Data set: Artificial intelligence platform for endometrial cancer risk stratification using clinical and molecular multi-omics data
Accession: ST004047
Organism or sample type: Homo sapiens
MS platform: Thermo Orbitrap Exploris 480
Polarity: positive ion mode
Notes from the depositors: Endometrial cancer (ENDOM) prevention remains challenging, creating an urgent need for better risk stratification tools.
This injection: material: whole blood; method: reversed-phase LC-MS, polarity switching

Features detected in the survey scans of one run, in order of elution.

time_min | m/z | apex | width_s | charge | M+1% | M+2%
10.50 | 794.568 | 1.5e6 | 6 | 1 | 47 | -
10.50 | 77.951 | 8.2e5 | 6 | - | - | -
10.50 | 814.607 | 6.5e5 | 5 | - | - | -
10.50 | 524.371 | 5.6e5 | 4 | - | - | -
10.51 | 764.558 | 1.4e6 | 5 | 1 | 46 | -
10.51 | 307.299 | 7.1e5 | 6 | - | - | -
10.51 | 88.115 | 6.4e5 | 9 | - | - | -
10.51 | 778.535 | 5.2e5 | 7 | - | - | -
10.51 | 427.357 | 4.1e5 | 4 | - | - | -
10.51 | 78.063 | 4.1e5 | 5 | - | - | -
10.52 | 727.575 | 1.3e6 | 6 | - | - | -
10.52 | 766.535 | 7.4e5 | 3 | - | - | -
10.52 | 629.549 | 6.6e5 | 5 | - | - | -
10.52 | 718.574 | 5.6e5 | 5 | - | - | -
10.53 | 834.599 | 5.7e6 | 5 | 1 | 55 | 13
10.53 | 740.521 | 1.2e6 | 4 | - | - | -
10.54 | 792.590 | 3.8e6 | 9 | 1 | 40 | -
10.54 | 102.133 | 2.2e6 | 5 | - | - | -
10.54 | 103.125 | 2.0e6 | 50 | - | - | -
10.54 | 748.527 | 1.3e6 | 4 | - | - | -
10.54 | 821.587 | 1.3e6 | 3 | - | - | -
10.54 | 774.543 | 1.0e6 | 3 | - | - | -
10.54 | 740.558 | 8.3e5 | 4 | - | - | -
10.54 | 289.286 | 4.1e5 | 7 | - | - | -
10.55 | 89.843 | 3.0e6 | 5 | - | - | -
10.55 | 770.568 | 1.8e6 | 14 | - | - | -
10.55 | 89.955 | 1.7e6 | 5 | - | - | -
10.55 | 867.640 | 9.2e5 | 13 | - | - | -
10.55 | 88.116 | 6.0e5 | 4 | - | - | -
10.55 | 90.066 | 5.3e5 | 3 | - | - | -
10.57 | 925.699 | 5.0e6 | 5 | 1 | 54 | -
10.57 | 939.715 | 4.1e6 | 5 | 1 | 60 | 21
10.57 | 816.589 | 1.0e6 | 13 | 1 | 64 | -
10.57 | 846.540 | 9.4e5 | 9 | - | - | -
10.57 | 831.570 | 6.1e5 | 4 | - | - | -
10.58 | 744.553 | 5.4e6 | 9 | 1 | 38 | -
10.58 | 818.601 | 7.3e5 | 3 | - | - | -
10.59 | 102.123 | 3.0e6 | 11 | - | - | -
10.59 | 885.669 | 1.1e6 | 5 | - | - | -
10.59 | 128.143 | 4.7e5 | 12 | - | - | -
